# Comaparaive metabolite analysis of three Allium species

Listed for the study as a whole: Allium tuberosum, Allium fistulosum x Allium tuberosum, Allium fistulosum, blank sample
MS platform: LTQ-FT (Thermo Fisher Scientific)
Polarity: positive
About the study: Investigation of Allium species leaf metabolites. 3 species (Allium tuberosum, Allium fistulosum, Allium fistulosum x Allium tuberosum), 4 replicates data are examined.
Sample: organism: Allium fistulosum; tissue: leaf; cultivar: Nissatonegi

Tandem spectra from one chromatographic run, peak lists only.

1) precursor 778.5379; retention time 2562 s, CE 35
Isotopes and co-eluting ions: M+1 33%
dominant [70-100%] | 518.0870	500.4769
major [30-70%] | 760.2498	761.3002	447.3911	281.0161	759.4479	728.8486	372.9138	411.0663	615.4763
minor [10-30%] | 769.4785	316.3498	610.2239	614.5351	444.9607	639.8132	616.5671	520.7966	732.5953	735.2443	394.9558

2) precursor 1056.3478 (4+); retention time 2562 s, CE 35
dominant [70-100%] | 1271.7509	1193.8258	918.5378
major [30-70%] | 1238.9136
minor [10-30%] | 1808.2191	1201.4088	1215.4424	409.3935	1210.8625	508.4791	1407.2899	1471.2440	839.5447	778.5234	561.8125	1301.1251	1978.0724	919.2432	515.6903	1228.7654	1162.5912	802.2075

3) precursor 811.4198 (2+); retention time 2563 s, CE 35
dominant [70-100%] | 737.0355	736.3029	680.0791
minor [10-30%] | 1164.5273	722.6576	1165.5214	788.5739	787.8997	681.0151	666.5655	801.8463	793.1165	1221.5383	1065.4819	665.7651
trace [0-10%] | 794.1469	1066.5632	737.9761	723.6208	1222.5765	1166.6199	308.1712

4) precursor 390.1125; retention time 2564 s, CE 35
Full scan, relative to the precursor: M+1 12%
dominant [70-100%] | 308.0203
major [30-70%] | 372.2637	137.0652	362.2669	375.1782	306.2278	345.8864
minor [10-30%] | 318.3036	371.2122	297.1467	304.2156	348.1873	164.2068	315.1281	357.7356	360.0636	322.0280	363.9825	273.0787	373.1994	206.9944	347.2193

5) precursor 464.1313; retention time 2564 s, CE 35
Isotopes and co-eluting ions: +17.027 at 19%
dominant [70-100%] | 195.0545	209.1451
major [30-70%] | 445.4194	194.1833	446.4449
minor [10-30%] | 404.4304	428.3821	208.1955	211.0368	301.1533	449.0538	432.2893	357.2234	266.9695	414.7806	286.9618	417.8459	434.6780	268.1446
trace [0-10%] | 350.3109	335.2617	418.6666

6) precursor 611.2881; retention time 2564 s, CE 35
dominant [70-100%] | 449.2568	398.2654
major [30-70%] | 397.2421	448.2475	578.3122
minor [10-30%] | 450.3280	399.3818	437.2036	195.0627	366.2991
trace [0-10%] | 369.2933	579.3869	368.2347	436.1882	236.1851	593.2634	196.1347	365.3176	237.2696	367.2313	438.2288	381.2149

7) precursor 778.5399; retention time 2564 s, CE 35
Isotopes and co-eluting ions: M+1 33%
dominant [70-100%] | 760.4355	742.5916
major [30-70%] | 500.3254	504.9247	518.4054	619.4119	765.1446	327.0551	431.1945	645.4388	503.0584	446.6811	511.2835
minor [10-30%] | 615.8836	761.5616	759.7529	714.1852	509.3423	373.0741	296.8065	501.2050	429.9805

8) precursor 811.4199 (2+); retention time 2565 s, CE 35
dominant [70-100%] | 736.6064
minor [10-30%] | 680.4752	679.8423	737.4739	788.0941	1164.5645	666.1020	722.6122
trace [0-10%] | 1165.5332	793.2344	1065.5411	727.8726	1222.6089	1221.4919	802.0455	994.4245	1066.5560	789.0694	456.2316	801.3376	671.3276	308.2357

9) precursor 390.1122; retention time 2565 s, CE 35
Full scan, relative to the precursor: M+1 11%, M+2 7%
dominant [70-100%] | 307.9768
major [30-70%] | 372.2486	165.1949	371.2583
minor [10-30%] | 164.1854	375.0308	321.9776	380.9232	344.2737	382.3093	343.2358	376.0279	359.6766
trace [0-10%] | 353.3974	347.4150	137.0073	203.0647	254.1384	299.6938	287.0428	317.8560	178.1573

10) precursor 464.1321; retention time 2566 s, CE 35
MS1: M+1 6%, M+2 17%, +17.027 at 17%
dominant [70-100%] | 195.1638	209.1138
major [30-70%] | 446.3660	445.3514
minor [10-30%] | 194.0750	208.1739	324.3813	210.9986	428.2342	207.0934	417.8164	193.0802	409.7393	196.0092	432.3881	448.0485	252.2398	408.1922	448.9629	258.1479	454.7926	336.2499

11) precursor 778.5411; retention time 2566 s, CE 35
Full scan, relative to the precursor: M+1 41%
dominant [70-100%] | 500.4991
major [30-70%] | 518.1735	761.4364	760.2288	283.3453	732.2314	742.6992	632.9476
minor [10-30%] | 759.4479	489.6517	356.2670	553.7604	559.3950	595.4185	769.2075	282.3190	637.4023	281.0645	704.1885	612.2481	597.3378	325.2194

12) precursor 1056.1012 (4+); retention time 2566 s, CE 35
dominant [70-100%] | 1272.2356
major [30-70%] | 918.5972	1193.4130	1238.3074	1194.5521	789.9875	852.9558	789.0630	1105.5447	579.0981
minor [10-30%] | 1250.7393	1210.7640	1171.6754	1271.3463	1308.3638	803.3573	409.3039	1087.0278	1978.8861	670.1382	854.7313	1458.7786

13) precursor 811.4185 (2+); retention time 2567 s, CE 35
dominant [70-100%] | 736.5773
major [30-70%] | 680.5267
minor [10-30%] | 679.8100	737.4868	1164.5359	788.1014	722.6906	666.1003
trace [0-10%] | 1165.5408	1221.6091	1065.4642	793.2341	801.7970	789.1054	1222.5673	1066.5154	794.1118	727.6914	994.3924	728.4636	1166.5822	308.2733

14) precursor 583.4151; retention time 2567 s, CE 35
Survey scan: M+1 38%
dominant [70-100%] | 491.3618
minor [10-30%] | 221.2313	565.4346
trace [0-10%] | 425.3993	399.4624	477.3835	385.3954	377.2466	247.2383	438.3775	364.3457	375.3196

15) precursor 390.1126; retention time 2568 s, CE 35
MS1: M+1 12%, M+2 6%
dominant [70-100%] | 308.0280	372.2682	137.0043	371.3744
major [30-70%] | 164.0639	347.1524
minor [10-30%] | 375.1365	344.2879	165.1063	322.0330	380.2374	312.3060	349.2506	376.1626	251.1082	346.1757	134.9421	348.3622	363.1906	206.0051	213.1703	366.9131

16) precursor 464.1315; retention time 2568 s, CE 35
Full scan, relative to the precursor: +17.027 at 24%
dominant [70-100%] | 195.0594	209.0865
major [30-70%] | 445.4134	207.9854	211.0683	194.1108	446.3778	193.0254
minor [10-30%] | 210.2149	407.3834	454.2738	288.2731	420.7326	415.4958	226.9969	417.4399	432.1280	394.1828	428.2964	418.1000	399.1290	422.8111

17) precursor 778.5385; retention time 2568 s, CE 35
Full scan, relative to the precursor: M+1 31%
dominant [70-100%] | 500.3785
major [30-70%] | 518.4182	761.6243	616.2267	760.6389	280.9273
minor [10-30%] | 283.1470	759.6086	504.4869	688.9526	342.2590	522.2534	756.6511	742.4092	341.2181	534.3138	472.0199	438.9670	731.4637	680.2828	357.1387	387.4201

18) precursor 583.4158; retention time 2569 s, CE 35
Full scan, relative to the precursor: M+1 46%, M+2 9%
dominant [70-100%] | 491.3161
minor [10-30%] | 565.3922
trace [0-10%] | 425.3584	221.1086	399.3790	477.4412	377.2844	385.2701	261.1190	364.2684	203.2446	443.2820	547.3353	247.1051	430.1662

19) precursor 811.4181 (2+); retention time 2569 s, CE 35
dominant [70-100%] | 736.3636	737.0314
major [30-70%] | 680.0971
minor [10-30%] | 1164.5410	666.0403	788.6221	722.5984	787.8264	1165.5602	680.9557	1065.4581	793.2197
trace [0-10%] | 1221.5776	801.7540	727.7667	1222.6185	794.0731	1066.4788	994.4036	1166.6547	723.4464	728.6373

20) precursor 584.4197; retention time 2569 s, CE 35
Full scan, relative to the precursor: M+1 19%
dominant [70-100%] | 491.3353
major [30-70%] | 492.2904
minor [10-30%] | 565.3839
trace [0-10%] | 425.2914	566.3915	477.3705	399.2101	377.2617	385.2922	261.1988	426.4632	247.2175	375.3788	359.4208	203.1540	222.1403	209.1954	249.1370	364.2404	195.2141	235.2252	376.4578

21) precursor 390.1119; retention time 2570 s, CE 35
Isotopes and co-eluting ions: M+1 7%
dominant [70-100%] | 307.8891
major [30-70%] | 372.4330
minor [10-30%] | 165.0718	322.0609	381.1264	361.9555	137.1727	375.8862	347.4059	354.3524	282.3073	348.9318	211.2632
trace [0-10%] | 207.2481	327.7244	136.1016	329.9107	344.2827	250.0698	271.7352	350.2314	266.2577

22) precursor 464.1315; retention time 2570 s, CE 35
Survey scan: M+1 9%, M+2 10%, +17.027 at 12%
dominant [70-100%] | 195.1109	209.1814
major [30-70%] | 194.1698	208.0978	445.9832	445.2901
minor [10-30%] | 207.1822	404.0290	427.4917	193.0916	420.2468	312.1968	403.0009	239.2892	324.0588	436.4768	446.8433	227.2516	195.9325	428.4777
trace [0-10%] | 444.3695	432.3089

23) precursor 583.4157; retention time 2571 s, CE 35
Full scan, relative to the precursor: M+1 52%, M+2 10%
dominant [70-100%] | 491.4024
minor [10-30%] | 425.3870	221.1983	565.4598
trace [0-10%] | 399.3488	477.3135	385.3521	377.3744	209.1421	364.2779	247.2030	207.2135	287.2585	219.2511	283.2939

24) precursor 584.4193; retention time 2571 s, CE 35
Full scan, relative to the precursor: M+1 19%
dominant [70-100%] | 491.3102
major [30-70%] | 492.3468
minor [10-30%] | 565.3499	221.2160	425.2695	566.4391
trace [0-10%] | 377.2925	385.3859	399.3412	203.2264	209.2511	477.3248	247.1780	207.2516	261.2898	386.3732	426.3472	235.2947	375.3565	222.2195	527.4009	249.1663

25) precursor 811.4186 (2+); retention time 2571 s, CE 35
dominant [70-100%] | 736.3461	737.0449
major [30-70%] | 680.1086
minor [10-30%] | 788.0901	1164.5071	666.0682	722.6589	680.9688	1165.5452	1221.5475	1065.5217
trace [0-10%] | 801.7346	793.1010	789.0113	727.8658	1222.5580	994.4693	1066.5386	1166.5010	723.5237	456.1882	737.9947

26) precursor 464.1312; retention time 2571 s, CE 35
dominant [70-100%] | 195.0984
major [30-70%] | 209.1393	193.0885
minor [10-30%] | 194.0637	208.2649	446.2616	454.8528	366.8148	393.1342	207.1541	447.2621	365.1500	315.2706	227.1207	211.0787	433.1626
trace [0-10%] | 267.1416	338.2374	215.2186	447.9151	405.4386	377.7608

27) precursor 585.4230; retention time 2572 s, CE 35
dominant [70-100%] | 492.4103	493.4438
major [30-70%] | 566.4163
minor [10-30%] | 491.5186	426.3057	567.3158	221.1558
trace [0-10%] | 222.2402	478.3906	378.3154	209.1911	377.3425	400.3091	427.2920	548.4505	425.3209	357.2454	386.2530	431.3661	207.1987	528.4168	387.4427

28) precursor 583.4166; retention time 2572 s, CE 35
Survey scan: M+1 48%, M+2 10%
dominant [70-100%] | 491.3470
minor [10-30%] | 221.0769	565.3370
trace [0-10%] | 425.4255	399.2349	385.3343	477.3709	207.1722	223.2573	377.3670	287.2637	203.2578	364.2809	209.2573	235.2462	375.3913	261.2777	249.2296	175.2202

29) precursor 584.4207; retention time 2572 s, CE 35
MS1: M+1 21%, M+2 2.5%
dominant [70-100%] | 491.3011
major [30-70%] | 492.3392
minor [10-30%] | 565.3856	221.1273	566.4274	377.2267
trace [0-10%] | 425.4249	477.3516	385.4357	207.2205	209.2388	399.3983	426.2505	547.3829	364.3021	357.3207	509.3913	400.4058	375.2742	478.3555	527.3333	331.1942

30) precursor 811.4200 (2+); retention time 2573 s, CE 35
dominant [70-100%] | 736.6050
major [30-70%] | 680.0663
minor [10-30%] | 737.5503	1164.5140	788.5921	722.6647
trace [0-10%] | 787.7578	666.0745	1065.4934	1165.5583	680.8848	1221.5229	793.0952	801.8151	727.7557	794.0435	1222.5789	667.0331	723.4858	1066.5640	681.4994	1166.5731

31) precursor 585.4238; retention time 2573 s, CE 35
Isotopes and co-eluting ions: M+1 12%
dominant [70-100%] | 492.3802	493.4811
major [30-70%] | 566.3827
minor [10-30%] | 491.5707	426.3699	567.5389	221.1842	222.1529
trace [0-10%] | 378.3346	478.3683	386.3066	427.3601	377.2921	425.3947	400.4523	385.4202	261.2745	399.4761	249.2116	209.1338	360.3080	223.1039

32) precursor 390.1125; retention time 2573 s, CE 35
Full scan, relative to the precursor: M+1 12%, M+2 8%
dominant [70-100%] | 308.1503
major [30-70%] | 375.0943	372.4078	370.7899	321.9965	164.9076	164.1095
minor [10-30%] | 137.1646	376.1311	327.3646	357.4006	340.3367	300.2416	387.9314	318.1551	343.3492	353.9710	361.3764	335.2421
trace [0-10%] | 354.8582	382.3999	331.3605

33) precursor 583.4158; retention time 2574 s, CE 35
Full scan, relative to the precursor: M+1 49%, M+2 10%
dominant [70-100%] | 491.3405
minor [10-30%] | 221.1841
trace [0-10%] | 565.3344	425.3497	377.3051	399.3254	477.3752	385.3114	209.2554	547.5005	364.2999	203.1283	247.2803	285.3291	195.1646

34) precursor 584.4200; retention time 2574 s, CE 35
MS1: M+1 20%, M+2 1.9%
dominant [70-100%] | 491.3648
major [30-70%] | 492.3633
minor [10-30%] | 565.3804	221.1438
trace [0-10%] | 425.3961	377.3210	399.2961	477.3236	385.3263	375.3141	566.5255	209.1987	364.3674	509.3146	222.2664	547.3621	426.3198	207.1139	275.2382	261.1963	411.2847	331.0967

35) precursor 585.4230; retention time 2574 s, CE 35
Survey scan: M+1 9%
dominant [70-100%] | 492.3304
major [30-70%] | 493.3348	566.3981
minor [10-30%] | 491.4670	221.2349	426.3574	222.2478	567.4053	378.1403	478.3006
trace [0-10%] | 400.3636	427.4246	376.2746	391.1905	377.1884	548.3177	365.2889	386.2668	379.3084	444.2646	173.1735	392.2902

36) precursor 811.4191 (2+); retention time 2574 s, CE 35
dominant [70-100%] | 737.0176	736.3273	680.0994
major [30-70%] | 788.1469	1164.5326
minor [10-30%] | 680.9822	666.0848	793.7886	1165.5295	1221.5352	801.7005	723.1776	1065.4985	722.3680
trace [0-10%] | 728.1237	1066.5696	1222.5713	792.9174	789.1332	994.3603	1166.6316	737.9160

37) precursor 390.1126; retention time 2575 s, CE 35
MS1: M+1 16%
dominant [70-100%] | 308.0420
major [30-70%] | 372.2810
minor [10-30%] | 165.1962	371.2511	164.0677	137.1013	375.3543	298.0320	344.3278	322.1439	376.0263	380.0965	365.6692	362.3720
trace [0-10%] | 354.1396	208.1635	291.0001	365.0397	374.3935	191.0859	343.2764	263.1887

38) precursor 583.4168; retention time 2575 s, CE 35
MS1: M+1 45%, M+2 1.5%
dominant [70-100%] | 491.3506
minor [10-30%] | 221.1237	565.4307	425.3964
trace [0-10%] | 399.3375	385.3026	477.2944	209.2224	377.2295	247.1982	364.3021	195.1458	235.2725	261.1255	375.3510	249.1908	329.3534	357.2581

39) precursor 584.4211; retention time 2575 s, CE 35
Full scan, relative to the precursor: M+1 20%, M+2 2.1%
dominant [70-100%] | 491.3648
major [30-70%] | 492.3907
minor [10-30%] | 565.3522	221.0385	566.3931	425.3632
trace [0-10%] | 377.2914	399.2889	477.2929	375.2991	426.2993	247.1142	195.1517	209.1897	207.1591	222.1656	400.3224	385.3974	223.2204	285.3278	331.3955	509.4124

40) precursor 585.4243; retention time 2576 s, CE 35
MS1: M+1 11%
dominant [70-100%] | 492.3776
major [30-70%] | 493.4355	566.4262
minor [10-30%] | 491.5313	221.0901	426.3991	567.4847
trace [0-10%] | 222.2269	378.2287	478.4520	377.3311	425.4307	376.2693	365.4081	427.3701	208.2330	386.2272	207.1958	528.3547	548.4311	247.2944	400.3046

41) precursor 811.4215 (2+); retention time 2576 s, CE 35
dominant [70-100%] | 737.0269	736.2881
major [30-70%] | 679.8625	680.5569	788.0517
minor [10-30%] | 1164.4854	722.6755	666.0190	1165.5364	1221.5743	793.0856	1065.5245
trace [0-10%] | 793.9778	788.9160	1166.5330	802.1332	727.6777	1066.4727	1222.5020	308.1494	681.5435	801.4327

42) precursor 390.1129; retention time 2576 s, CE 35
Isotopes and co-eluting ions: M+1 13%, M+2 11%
dominant [70-100%] | 308.0803
minor [10-30%] | 165.1726	371.6904	136.9999	361.4179	375.1771	304.8722	298.0518	375.9992	374.4496	363.1149	119.1365	277.3195	281.9788	383.1659
trace [0-10%] | 382.1043	321.7700	293.9974	366.3142	153.1685	331.2740	360.1326

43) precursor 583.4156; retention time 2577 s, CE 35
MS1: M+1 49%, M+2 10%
dominant [70-100%] | 491.3367
minor [10-30%] | 221.1967
trace [0-10%] | 425.3712	565.4704	399.2258	477.3799	377.2239	209.0985	385.3015	183.1468	375.2482	235.2484	247.0800	364.2745	195.1207	547.3912	261.1728

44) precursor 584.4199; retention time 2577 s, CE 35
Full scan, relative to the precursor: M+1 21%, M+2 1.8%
dominant [70-100%] | 491.3669
major [30-70%] | 492.4628
minor [10-30%] | 565.4579	221.1563	425.3887
trace [0-10%] | 566.4838	426.3345	477.3758	385.2449	399.4362	377.3263	247.1464	209.2219	222.1826	547.4662	375.3787	357.2816	175.1577	223.2188	203.1071	235.2006	365.3852

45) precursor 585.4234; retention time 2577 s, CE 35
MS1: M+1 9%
dominant [70-100%] | 492.3929
major [30-70%] | 493.3867	566.4245
minor [10-30%] | 491.5406	221.1083	426.3936	222.1151
trace [0-10%] | 386.1412	377.1821	478.3339	378.2922	365.2706	567.4667	425.4818	548.3574	223.1583	358.2623	401.3889	528.3177	400.4925	444.3694	427.3253

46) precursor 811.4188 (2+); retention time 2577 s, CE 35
dominant [70-100%] | 736.6014
major [30-70%] | 680.1205
minor [10-30%] | 788.1614	737.5445	1164.5474	722.6644	666.0814
trace [0-10%] | 1165.5520	793.1854	681.0492	1065.4846	1221.5579	801.7509	1222.5745	727.6769	789.1596	994.4387	1166.5833	794.0390	1066.5356	308.3000	723.5989

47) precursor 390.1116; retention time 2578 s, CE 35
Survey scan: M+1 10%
dominant [70-100%] | 308.0387	372.3685
major [30-70%] | 164.0401	321.8894
minor [10-30%] | 375.1009	165.0858	347.8302	349.3992	373.8083	318.2300	137.0470	278.7205	367.0484	361.1785	329.1914	297.9972	308.9449	209.1751	371.3351	315.2697	345.9051
trace [0-10%] | 376.0443

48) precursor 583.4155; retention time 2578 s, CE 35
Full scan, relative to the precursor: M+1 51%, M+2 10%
dominant [70-100%] | 491.4122
minor [10-30%] | 565.3655	221.1653
trace [0-10%] | 425.3987	399.4209	477.1952	385.2336	209.0247	377.2892	547.3786	359.2083	261.3038	438.2950	235.2778	211.2301	247.1171	349.2277

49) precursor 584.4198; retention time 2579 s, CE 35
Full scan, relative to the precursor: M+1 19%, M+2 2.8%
dominant [70-100%] | 491.3526
major [30-70%] | 492.3551
minor [10-30%] | 565.3839	221.0875	425.3711
trace [0-10%] | 566.3708	477.2214	399.4148	385.2838	377.3626	426.3452	235.2407	509.4037	203.2123	375.2818	207.1623	359.2317	247.2560	209.1614	376.7521	287.2879	222.0822

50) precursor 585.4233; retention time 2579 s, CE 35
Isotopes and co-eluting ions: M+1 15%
dominant [70-100%] | 492.3806	493.4659
major [30-70%] | 566.3868
minor [10-30%] | 567.4473	491.3429	426.3106	222.1954
trace [0-10%] | 400.3063	386.4408	431.3940	478.3676	510.2496	378.2474	385.3287	391.2239	207.1995	210.1744	401.3937	427.2961	247.2699	236.1184	528.1042

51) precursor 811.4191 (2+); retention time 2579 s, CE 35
dominant [70-100%] | 736.5801
major [30-70%] | 680.5098
minor [10-30%] | 679.8207	737.4647	788.0679	1164.5500	1165.5166	666.0616
trace [0-10%] | 722.3807	1221.5873	723.0362	1065.4818	793.1130	801.7733	788.9944	1222.6771	727.6679	1066.5222	793.8865	994.4731	1166.5819	681.4639

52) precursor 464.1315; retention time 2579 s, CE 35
dominant [70-100%] | 209.0015	195.0781	445.3613
minor [10-30%] | 208.0974	227.0260	448.8969	302.1573	194.0611	259.0284	424.9634	407.2889	443.1115	297.0123	407.9692	405.2969	284.1870	436.2711	251.2391	454.3575	459.9185	324.9132	408.9811

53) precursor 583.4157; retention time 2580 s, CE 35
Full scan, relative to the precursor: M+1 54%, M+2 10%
dominant [70-100%] | 491.3514
minor [10-30%] | 221.1132
trace [0-10%] | 425.2710	565.3770	399.3574	477.3553	377.3759	235.1487	385.3892	364.2488	375.3920	209.1088	547.2918

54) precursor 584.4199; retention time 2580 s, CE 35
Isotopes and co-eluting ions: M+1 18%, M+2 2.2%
dominant [70-100%] | 491.3922
major [30-70%] | 492.4286
minor [10-30%] | 565.3662	221.1797	425.2647	566.3881
trace [0-10%] | 426.2659	547.4360	477.2817	377.3149	364.3566	375.2876	209.1340	222.0911	385.3422	527.2732	207.2614	399.2668	203.2357	247.1555	235.2216	400.3151

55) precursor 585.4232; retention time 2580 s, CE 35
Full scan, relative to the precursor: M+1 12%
dominant [70-100%] | 493.3646	492.3512
major [30-70%] | 566.4302
minor [10-30%] | 491.3290	222.1223	221.1710	567.4690	426.4036
trace [0-10%] | 378.3093	478.2722	377.2768	223.2061	207.1169	400.2508	376.3156	427.4208	209.2051	548.3584	210.0833	391.3274	385.2880	236.2471

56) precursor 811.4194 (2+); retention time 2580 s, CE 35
dominant [70-100%] | 736.2977	737.0151
major [30-70%] | 679.9078	680.5370
minor [10-30%] | 788.1550	1164.5485	666.0908	1165.6112	1065.4795	801.7233	722.3333	723.1063	793.2853
trace [0-10%] | 1222.5630	1221.5364	737.9592	1066.5103	994.4279	727.6970	788.9692	793.9407	308.1263

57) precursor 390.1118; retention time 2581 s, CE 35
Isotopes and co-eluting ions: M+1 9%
dominant [70-100%] | 307.9079	372.3364
major [30-70%] | 164.0852	371.2586	321.9173	375.0589
minor [10-30%] | 137.1272	165.0186	381.1143	279.2372	353.9095	343.8741	333.1172	350.1157	334.9951	294.8197	282.2340
trace [0-10%] | 148.8948	199.1507	308.8112	330.3071	298.2709

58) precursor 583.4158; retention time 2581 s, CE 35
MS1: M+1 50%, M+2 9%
dominant [70-100%] | 491.4380
minor [10-30%] | 221.2014
trace [0-10%] | 425.4086	565.3912	399.3455	385.3391	364.4009	377.2310	477.4208	359.1775	209.1821	247.2559	547.4579	375.2670

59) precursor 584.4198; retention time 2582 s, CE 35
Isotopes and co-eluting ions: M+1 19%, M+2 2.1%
dominant [70-100%] | 491.3384
major [30-70%] | 492.3410
minor [10-30%] | 565.4043	221.1835	566.4962	425.3193
trace [0-10%] | 377.2682	477.3763	385.2795	207.1822	247.2712	426.3464	375.3161	547.3668	391.3608	209.2020	399.3291	365.1785	400.3805	359.3248	509.4012	249.1221

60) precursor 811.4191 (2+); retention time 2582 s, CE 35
dominant [70-100%] | 736.6071
minor [10-30%] | 680.6082	679.9055	1164.4720	737.5657	788.5739	666.1165	722.6298
trace [0-10%] | 787.7924	1165.5891	1065.4152	793.2103	1221.6544	994.4822	794.1368	801.5993	727.6600	1222.6047	1166.5814	723.4525	1066.5255	308.2086

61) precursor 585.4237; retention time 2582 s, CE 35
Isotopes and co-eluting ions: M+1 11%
dominant [70-100%] | 492.4175
major [30-70%] | 493.4485	566.3609
minor [10-30%] | 491.5082	221.1316	426.3398	222.1472	567.4610
trace [0-10%] | 548.4865	378.2803	400.3842	377.2034	385.4715	207.1518	427.3525	247.2263	235.2231	386.3934	425.3152	391.3146	261.2560	175.2245

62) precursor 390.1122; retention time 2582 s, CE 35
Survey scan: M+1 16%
dominant [70-100%] | 308.0247
major [30-70%] | 372.3222
minor [10-30%] | 165.0475	164.0758	381.4405	375.0928	358.3119	376.0608
trace [0-10%] | 353.0888	194.1965	137.0007	344.2678	214.1303	321.9978	362.2109	343.4068	302.2365	328.0302	298.2831	334.0880	261.1182	329.8643

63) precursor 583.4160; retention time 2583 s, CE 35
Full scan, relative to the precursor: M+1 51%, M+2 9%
dominant [70-100%] | 491.3117
minor [10-30%] | 221.1306	565.4500	425.2748
trace [0-10%] | 477.3878	399.2565	377.2163	209.1895	385.3271	547.5021	359.3330	203.1643	364.3200	509.4911
